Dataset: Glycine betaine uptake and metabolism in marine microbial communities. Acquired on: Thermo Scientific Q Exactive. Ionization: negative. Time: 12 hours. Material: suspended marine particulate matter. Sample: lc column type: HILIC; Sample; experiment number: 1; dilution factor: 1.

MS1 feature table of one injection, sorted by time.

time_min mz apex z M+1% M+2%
17.44 228.0888 8.9e4 - - -
17.45 117.0186 1.0e5 - - -
17.45 214.9333 8.8e4 - - -
17.47 61.0017 5.9e5 - - -
17.47 134.0713 1.8e5 - - -
17.47 139.0502 1.4e5 - - -
17.47 188.0570 1.1e5 - - -
17.47 120.0191 9.3e4 - - -
17.48 141.0003 1.1e5 - - -
17.50 140.9645 2.9e5 - - -
17.50 134.9808 1.3e5 - - -
17.50 138.0185 1.1e5 - - -
17.50 244.9032 8.3e4 - - -
17.53 265.9101 1.6e5 - - -
17.55 253.9024 1.5e5 - - -
17.55 322.9183 8.2e4 - - -
17.56 245.9135 1.2e5 - - -
17.56 171.1382 1.0e5 - - -
17.59 272.9243 1.6e5 - - -
17.61 132.9832 3.5e5 - - -
17.61 216.0886 1.7e5 - - -
17.61 129.0293 8.0e4 - - -
17.62 80.0105 1.0e5 - - -
17.62 129.0910 9.9e4 - - -
17.64 133.9839 1.0e5 - - -
17.66 61.0269 2.8e5 - - -
17.66 67.0289 1.4e5 - - -
17.66 94.9918 1.2e5 - - -
17.66 161.0823 1.1e5 - - -
17.66 201.0775 1.0e5 - - -
17.66 191.0932 9.2e4 - - -
17.66 110.0428 7.9e4 - - -
17.66 146.0237 6.7e4 - - -
17.67 213.0730 1.6e5 - - -
17.69 61.0018 6.8e5 - - -
17.69 256.9108 1.3e5 - - -
17.70 61.0165 8.6e5 - - -
17.70 119.0240 1.1e5 - - -
17.70 200.0933 7.1e4 - - -
17.72 65.9972 1.9e5 - - -
17.73 80.9155 8.4e4 - - -
17.77 60.9776 2.4e5 - - -
17.80 175.0617 6.6e5 - - -
17.80 227.8317 2.1e5 - - -
17.80 117.0184 1.3e5 - - -
17.82 61.0046 2.3e5 - - -
17.82 338.8960 7.4e4 - - -
17.83 60.8694 7.3e5 - - -
17.85 138.0185 1.2e5 - - -
17.85 180.0771 9.5e4 - - -
17.86 63.9994 1.3e5 - - -
17.88 60.9566 3.5e5 - - -
17.88 272.9241 1.5e5 - - -
17.88 166.0534 1.3e5 - - -
17.88 89.0231 1.1e5 - - -
17.89 159.0301 1.3e5 - - -
17.91 92.0493 1.8e5 - - -
17.91 115.0389 1.5e5 - - -
17.96 204.0886 1.9e5 - - -
17.96 112.9980 1.9e5 - - -
17.96 265.9100 1.7e5 - - -
17.96 232.0835 1.6e5 - - -
17.96 101.0344 1.2e5 - - -
17.97 131.0352 1.0e6 - - -
17.97 120.0555 1.0e6 - - -
17.97 82.0285 9.9e5 - - -
17.97 171.0667 9.6e5 - - -
17.97 175.0617 9.6e5 - - -
17.97 130.0399 9.5e5 - - -
17.97 121.0507 9.5e5 - - -
17.97 133.0508 9.1e5 - - -
17.97 118.0398 8.6e5 - - -
17.97 150.0663 8.3e5 - - -
17.97 95.0238 7.3e5 - - -
17.97 159.0666 7.2e5 - - -
17.97 82.0398 7.2e5 - - -
17.97 81.0445 7.0e5 - - -
17.97 162.0663 6.8e5 - - -
17.97 157.0510 6.8e5 - - -
17.97 76.9867 6.7e5 - - -
17.97 90.0085 6.5e5 - - -
17.97 98.0235 6.3e5 - - -
17.97 147.0666 6.3e5 - - -
17.97 111.0552 6.3e5 - - -
17.97 108.0191 6.3e5 - - -
17.97 124.0504 6.3e5 - - -
17.97 65.9971 6.1e5 - - -
17.97 186.0778 6.1e5 - - -
17.97 123.0552 6.1e5 - - -
17.97 107.0238 5.8e5 - - -
17.97 110.0347 5.7e5 - - -
17.97 189.0774 5.7e5 - - -
17.97 97.0395 5.3e5 - - -
17.97 99.0187 5.3e5 - - -
17.97 119.0239 5.0e5 - - -
17.97 121.0395 5.0e5 - - -
17.97 76.0027 4.9e5 - - -
17.97 138.0661 4.8e5 - - -
17.97 187.0617 4.7e5 - - -
17.97 125.0344 4.6e5 - - -
17.97 177.0772 4.5e5 - - -
17.97 144.0556 4.4e5 - - -
17.97 137.0345 4.4e5 - - -
17.97 160.0507 4.3e5 - - -
17.97 69.0081 4.3e5 - - -
17.97 111.0188 4.2e5 - - -
17.97 202.0729 4.2e5 - - -
17.97 93.0081 4.2e5 - - -
17.97 198.0777 4.1e5 - - -
17.97 116.0242 4.1e5 - - -
17.97 190.0727 4.0e5 - - -
17.97 146.0349 3.9e5 - - -
17.97 149.0458 3.9e5 - - -
17.97 161.0459 3.7e5 - - -
17.97 164.0455 3.5e5 - - -
17.97 152.0456 3.5e5 - - -
17.97 166.0612 3.4e5 - - -
17.97 146.0713 3.4e5 - - -
17.97 67.0289 3.2e5 - - -
17.97 114.0184 3.1e5 - - -
17.97 96.0078 3.1e5 - - -
17.97 140.0454 3.0e5 - - -
17.97 113.0344 2.9e5 - - -
17.97 134.0712 2.8e5 - - -
17.97 150.0299 2.8e5 - - -
17.97 94.0034 2.8e5 - - -
17.97 127.0501 2.7e5 - - -
17.97 94.0286 2.6e5 - - -
17.97 139.0502 2.6e5 - - -
17.97 173.0824 2.5e5 - - -
17.97 123.0188 2.5e5 - - -
17.97 201.0775 2.4e5 - - -
17.97 84.0190 2.4e5 - - -
17.97 213.0886 2.3e5 - - -
17.97 184.0620 2.3e5 - - -
17.97 120.0191 2.3e5 - - -
17.97 84.0078 2.2e5 - - -
17.97 200.0934 2.2e5 - - -
17.97 96.0555 2.1e5 - - -
17.97 104.0242 2.1e5 - - -
17.97 89.0132 2.1e5 - - -
17.97 179.0565 2.0e5 - - -
17.97 205.0726 2.0e5 - - -
17.97 151.0616 1.9e5 - - -
17.97 117.0192 1.9e5 - - -
17.97 158.0462 1.9e5 - - -
17.97 108.0555 1.9e5 - - -
17.97 100.0392 1.9e5 - - -
17.97 183.0667 1.8e5 - - -
17.97 193.0724 1.8e5 - - -
17.97 98.0347 1.7e5 - - -
17.97 191.0932 1.7e5 - - -
17.97 203.0932 1.6e5 - - -
17.97 162.0775 1.6e5 - - -
17.97 135.0301 1.6e5 - - -
17.97 200.0570 1.5e5 - - -
17.97 112.0391 1.5e5 - - -
17.97 79.0289 1.5e5 - - -
17.97 101.0231 1.4e5 - - -
17.97 151.0501 1.4e5 - - -
17.97 174.0775 1.3e5 - - -
17.97 176.0820 1.3e5 - - -
17.97 158.0713 1.3e5 - - -
17.97 129.0295 1.2e5 - - -
17.99 177.0409 1.6e5 - - -
17.99 164.0820 1.5e5 - - -
17.99 171.1381 1.4e5 - - -
17.99 134.9808 1.1e5 - - -
18.01 60.9570 2.9e5 - - -
18.01 88.0027 1.7e5 - - -
18.02 94.9918 1.6e5 - - -
18.04 61.0367 1.5e5 - - -
18.04 161.0823 1.4e5 - - -
18.04 222.9144 1.4e5 - - -
18.05 61.0033 2.2e5 - - -
18.07 255.2330 8.8e5 - - -
18.07 283.2642 6.3e5 - - -
18.07 61.0268 2.9e5 - - -
18.07 72.0078 2.1e5 - - -
18.07 105.9347 1.2e5 - - -
18.08 227.8331 2.1e5 - - -
18.08 123.9009 1.3e5 - - -
18.10 60.8694 7.0e5 - - -
18.16 274.9089 8.9e4 - - -
18.18 60.8695 5.8e5 - - -
18.18 60.9473 4.1e5 - - -
18.18 61.0358 3.0e5 - - -
18.18 61.0050 1.4e5 - - -
18.19 272.9242 1.5e5 - - -
18.19 133.9839 1.2e5 - - -
18.21 133.0589 1.8e5 - - -
18.21 201.0776 1.3e5 - - -
18.24 114.9351 1.7e5 - - -
18.24 101.0232 1.6e5 - - -
18.24 85.0283 1.2e5 - - -
18.24 165.0184 9.9e4 - - -
18.26 76.9901 3.7e5 - - -
18.26 96.9685 2.0e5 - - -
18.26 253.9025 1.7e5 - - -
18.29 93.0082 3.4e5 - - -
